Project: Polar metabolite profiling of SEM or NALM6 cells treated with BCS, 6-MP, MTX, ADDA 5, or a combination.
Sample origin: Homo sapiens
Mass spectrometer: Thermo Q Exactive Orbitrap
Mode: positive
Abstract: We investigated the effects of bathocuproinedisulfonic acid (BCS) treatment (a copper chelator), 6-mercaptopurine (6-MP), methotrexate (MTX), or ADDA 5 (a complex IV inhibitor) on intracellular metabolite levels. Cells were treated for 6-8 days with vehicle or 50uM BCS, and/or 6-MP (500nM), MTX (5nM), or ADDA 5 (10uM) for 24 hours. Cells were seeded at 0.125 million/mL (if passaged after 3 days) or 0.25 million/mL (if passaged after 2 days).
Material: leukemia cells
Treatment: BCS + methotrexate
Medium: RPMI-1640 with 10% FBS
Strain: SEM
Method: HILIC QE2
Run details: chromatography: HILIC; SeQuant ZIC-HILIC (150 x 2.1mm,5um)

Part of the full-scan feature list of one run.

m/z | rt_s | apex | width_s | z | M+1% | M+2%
159.076 | 904 | 2.0e5 | 43 | - | - | -
710.219 | 921 | 1.0e5 | 15 | - | - | -
172.133 | 929 | 1.5e5 | 486 | - | - | -
218.186 | 941 | 1.7e5 | 121 | - | - | -
113.107 | 944 | 6.5e5 | 540 | - | - | -
129.066 | 949 | 1.2e5 | 68 | - | - | -
456.938 | 953 | 4.1e5 | 22 | 1 | 17 | 9
430.000 | 953 | 2.4e5 | 22 | 1 | 18 | -
434.956 | 953 | 2.4e5 | 22 | 1 | 17 | 8
147.076 | 953 | 1.1e5 | 68 | - | - | -
554.904 | 955 | 1.1e5 | 22 | - | - | -
276.195 | 960 | 1.0e6 | 535 | - | - | -
89.071 | 960 | 1.3e5 | 138 | - | - | -
339.264 | 961 | 1.4e5 | 139 | - | - | -
207.098 | 961 | 1.2e5 | 39 | - | - | -
277.199 | 969 | 2.3e5 | 522 | - | - | -
128.953 | 977 | 8.3e5 | 82 | - | - | -
206.114 | 978 | 3.5e5 | 33 | 1 | 10 | -
236.124 | 981 | 6.6e5 | 33 | 1 | 9 | -
128.954 | 988 | 8.6e5 | 14 | - | - | -
798.997 | 989 | 1.5e5 | 29 | 1 | 34 | 21
327.008 | 997 | 1.1e5 | 455 | - | - | -
161.096 | 1000 | 1.5e5 | 478 | - | - | -
128.954 | 1005 | 9.8e5 | 14 | - | - | -
128.953 | 1012 | 9.8e5 | 8 | - | - | -
142.939 | 1014 | 1.8e5 | 250 | - | - | -
177.087 | 1025 | 1.9e5 | 39 | - | - | -
128.954 | 1029 | 1.1e6 | 17 | - | - | -
164.103 | 1050 | 5.6e5 | 84 | - | - | -
149.023 | 1060 | 1.1e6 | 65 | - | - | -
297.960 | 1060 | 1.1e5 | 133 | - | - | -
165.081 | 1064 | 1.3e5 | 26 | - | - | -
166.084 | 1065 | 1.2e5 | 34 | - | - | -
135.076 | 1073 | 2.5e5 | 31 | - | - | -
165.080 | 1073 | 1.2e5 | 36 | - | - | -
149.023 | 1074 | 1.1e6 | 15 | - | - | -
374.903 | 1077 | 1.4e5 | 130 | - | - | -
143.040 | 1081 | 1.7e5 | 224 | - | - | -
296.926 | 1088 | 1.4e5 | 101 | - | - | -
440.943 | 1091 | 1.1e5 | 28 | - | - | -
164.921 | 1093 | 6.3e5 | 136 | - | - | -
186.944 | 1095 | 4.1e5 | 50 | 1 | 12 | 15
144.927 | 1095 | 3.4e5 | 57 | - | - | -
164.930 | 1095 | 1.7e5 | 133 | - | - | -
202.922 | 1095 | 1.2e5 | 42 | - | - | -
204.913 | 1096 | 3.1e5 | 29 | - | - | -
226.936 | 1096 | 2.7e5 | 28 | 1 | 13 | 16
270.884 | 1096 | 2.1e5 | 11 | - | - | -
292.908 | 1098 | 2.8e5 | 11 | 1 | 13 | 14
310.877 | 1098 | 2.4e5 | 9 | - | - | -
358.879 | 1098 | 1.8e5 | 11 | - | - | -
186.912 | 1098 | 1.5e5 | 17 | - | - | -
180.964 | 1098 | 1.3e5 | 24 | - | - | -
290.884 | 1098 | 1.1e5 | 11 | - | - | -
250.891 | 1098 | 1.1e5 | 19 | - | - | -
376.848 | 1099 | 1.8e5 | 9 | - | - | -
464.844 | 1099 | 1.7e5 | 8 | - | - | -
398.872 | 1099 | 1.6e5 | 9 | - | - | -
163.112 | 1099 | 1.5e5 | 481 | - | - | -
570.809 | 1099 | 1.4e5 | 8 | - | - | -
416.840 | 1099 | 1.1e5 | 11 | - | - | -
130.958 | 1104 | 2.2e5 | 6 | - | - | -
184.181 | 1104 | 1.7e5 | 409 | - | - | -
115.123 | 1107 | 1.5e5 | 349 | - | - | -
140.971 | 1107 | 1.4e5 | 9 | - | - | -
167.154 | 1110 | 1.4e5 | 305 | - | - | -
84.963 | 1111 | 3.6e5 | 22 | - | - | -
119.086 | 1113 | 4.9e5 | 369 | - | - | -
128.966 | 1113 | 4.6e5 | 25 | - | - | -
128.912 | 1113 | 1.9e5 | 4 | - | - | -
128.963 | 1114 | 5.9e5 | 30 | - | - | -
400.837 | 1114 | 2.2e5 | 25 | - | - | -
266.172 | 1114 | 1.5e5 | 13 | - | - | -
112.112 | 1114 | 1.5e5 | 19 | - | - | -
292.876 | 1115 | 1.1e6 | 33 | - | - | -
554.813 | 1115 | 8.0e5 | 26 | - | - | -
128.993 | 1115 | 7.8e5 | 13 | - | - | -
332.868 | 1115 | 7.7e5 | 29 | - | - | -
812.303 | 1115 | 2.8e5 | 23 | - | - | -
615.311 | 1115 | 2.7e5 | 13 | - | - | -
544.797 | 1115 | 2.5e5 | 13 | - | - | -
77.642 | 1115 | 1.9e5 | 19 | - | - | -
235.014 | 1115 | 1.4e5 | 10 | - | - | -
237.164 | 1115 | 1.2e5 | 190 | - | - | -
274.922 | 1117 | 6.4e5 | 30 | - | - | -
128.916 | 1117 | 6.1e5 | 16 | - | - | -
169.949 | 1117 | 5.3e5 | 28 | - | - | -
170.950 | 1117 | 4.5e5 | 26 | - | - | -
526.831 | 1117 | 4.3e5 | 25 | - | - | -
356.913 | 1117 | 4.1e5 | 23 | - | - | -
699.768 | 1117 | 3.1e5 | 22 | - | - | -
594.831 | 1117 | 3.0e5 | 26 | - | - | -
334.865 | 1117 | 2.8e5 | 28 | - | - | -
302.905 | 1117 | 2.7e5 | 28 | - | - | -
656.829 | 1117 | 2.2e5 | 26 | - | - | -
274.789 | 1117 | 1.9e5 | 23 | - | - | -
656.801 | 1118 | 1.2e6 | 20 | - | - | -
687.800 | 1118 | 1.1e6 | 20 | - | - | -
413.860 | 1118 | 1.0e6 | 19 | - | - | -
274.898 | 1118 | 9.4e5 | 28 | - | - | -
234.929 | 1118 | 9.1e5 | 16 | - | - | -
802.782 | 1118 | 8.8e5 | 19 | - | - | -
678.768 | 1118 | 8.1e5 | 25 | - | - | -
398.884 | 1118 | 7.4e5 | 25 | - | - | -
677.812 | 1118 | 6.3e5 | 10 | 1 | 48 | -
888.740 | 1118 | 5.5e5 | 19 | - | - | -
128.940 | 1118 | 5.0e5 | 12 | - | - | -
976.664 | 1118 | 5.0e5 | 22 | - | - | -
689.772 | 1118 | 5.0e5 | 20 | - | - | -
784.735 | 1118 | 4.5e5 | 23 | - | - | -
422.884 | 1118 | 4.3e5 | 19 | - | - | -
393.863 | 1118 | 4.3e5 | 22 | - | - | -
129.139 | 1118 | 4.0e5 | 161 | - | - | -
274.890 | 1118 | 3.9e5 | 20 | - | - | -
248.931 | 1118 | 2.8e5 | 26 | - | - | -
562.329 | 1118 | 2.8e5 | 13 | - | - | -
835.756 | 1118 | 2.8e5 | 32 | - | - | -
834.284 | 1118 | 2.4e5 | 17 | - | - | -
718.831 | 1118 | 2.3e5 | 29 | - | - | -
635.320 | 1118 | 2.3e5 | 25 | - | - | -
85.219 | 1118 | 2.0e5 | 28 | - | - | -
70.753 | 1118 | 1.8e5 | 15 | - | - | -
158.165 | 1120 | 1.0e6 | 71 | - | - | -
435.855 | 1120 | 8.6e5 | 23 | - | - | -
729.792 | 1120 | 8.5e5 | 22 | - | - | -
340.864 | 1120 | 6.2e5 | 26 | - | - | -
102.055 | 1120 | 5.3e5 | 33 | - | - | -
504.805 | 1120 | 4.6e5 | 19 | - | - | -
686.329 | 1120 | 3.8e5 | 19 | - | - | -
804.726 | 1120 | 3.8e5 | 28 | - | - | -
941.718 | 1120 | 3.6e5 | 13 | - | - | -
739.311 | 1120 | 3.6e5 | 14 | - | - | -
981.738 | 1120 | 3.5e5 | 22 | - | - | -
358.918 | 1120 | 3.4e5 | 28 | - | - | -
510.851 | 1120 | 3.4e5 | 25 | - | - | -
528.854 | 1120 | 3.2e5 | 20 | - | - | -
822.740 | 1120 | 3.1e5 | 12 | - | - | -
616.814 | 1120 | 3.1e5 | 9 | - | - | -
462.877 | 1120 | 2.5e5 | 28 | - | - | -
316.188 | 1120 | 2.4e5 | 47 | - | - | -
845.274 | 1120 | 2.2e5 | 13 | - | - | -
865.785 | 1120 | 2.1e5 | 17 | - | - | -
77.643 | 1120 | 1.9e5 | 6 | - | - | -
408.869 | 1120 | 1.6e5 | 26 | - | - | -
79.647 | 1120 | 1.5e5 | 13 | - | - | -
75.200 | 1120 | 1.4e5 | 15 | - | - | -
84.970 | 1120 | 1.3e5 | 25 | - | - | -
603.819 | 1121 | 1.2e6 | 22 | - | - | -
791.792 | 1121 | 1.2e6 | 16 | - | - | -
685.827 | 1121 | 1.2e6 | 14 | - | - | -
780.801 | 1121 | 1.2e6 | 17 | - | - | -
718.801 | 1121 | 1.1e6 | 19 | - | - | -
833.784 | 1121 | 1.0e6 | 20 | - | - | -
853.792 | 1121 | 8.6e5 | 20 | - | - | -
778.828 | 1121 | 7.1e5 | 25 | - | - | -
398.840 | 1121 | 6.9e5 | 26 | - | - | -
340.899 | 1121 | 5.7e5 | 29 | - | - | -
413.266 | 1121 | 5.3e5 | 29 | - | - | -
477.846 | 1121 | 5.1e5 | 25 | - | - | -
970.746 | 1121 | 4.8e5 | 20 | - | - | -
438.832 | 1121 | 4.3e5 | 19 | - | - | -
890.700 | 1121 | 4.2e5 | 20 | - | - | -
315.936 | 1121 | 3.4e5 | 26 | - | - | -
666.321 | 1121 | 3.3e5 | 19 | - | - | -
613.338 | 1121 | 3.1e5 | 20 | - | - | -
234.077 | 1121 | 3.1e5 | 28 | - | - | -
568.841 | 1121 | 3.0e5 | 14 | - | - | -
315.905 | 1121 | 3.0e5 | 25 | - | - | -
753.745 | 1121 | 2.6e5 | 19 | - | - | -
781.301 | 1121 | 2.4e5 | 20 | - | - | -
887.268 | 1121 | 2.4e5 | 20 | - | - | -
82.089 | 1121 | 2.0e5 | 25 | - | - | -
70.315 | 1121 | 1.9e5 | 13 | - | - | -
610.768 | 1121 | 1.7e5 | 32 | - | - | -
100.752 | 1121 | 1.6e5 | 17 | - | - | -
80.085 | 1121 | 1.5e5 | 9 | - | - | -
727.819 | 1123 | 9.9e5 | 23 | - | - | -
645.810 | 1123 | 9.7e5 | 20 | - | - | -
539.847 | 1123 | 9.6e5 | 22 | - | - | -
959.756 | 1123 | 9.4e5 | 19 | - | - | -
625.786 | 1123 | 9.1e5 | 14 | - | - | -
813.774 | 1123 | 8.9e5 | 13 | - | - | -
848.718 | 1123 | 8.8e5 | 19 | - | - | -
917.766 | 1123 | 8.7e5 | 20 | - | - | -
811.801 | 1123 | 7.4e5 | 20 | - | - | -
84.964 | 1123 | 7.2e5 | 23 | - | - | -
610.864 | 1123 | 6.6e5 | 26 | - | - | -
316.920 | 1123 | 5.9e5 | 28 | - | - | -
897.755 | 1123 | 5.6e5 | 20 | - | - | -
762.763 | 1123 | 5.0e5 | 20 | - | - | -
758.818 | 1123 | 4.9e5 | 19 | - | - | -
837.719 | 1123 | 4.5e5 | 17 | - | - | -
842.800 | 1123 | 4.5e5 | 25 | - | - | -
877.746 | 1123 | 4.1e5 | 12 | - | - | -
311.219 | 1123 | 3.8e5 | 23 | - | - | -
918.267 | 1123 | 3.4e5 | 13 | - | - | -
846.744 | 1123 | 3.1e5 | 17 | - | - | -
72.758 | 1123 | 3.0e5 | 19 | - | - | -
582.339 | 1123 | 2.7e5 | 22 | - | - | -
815.747 | 1123 | 2.7e5 | 26 | - | - | -
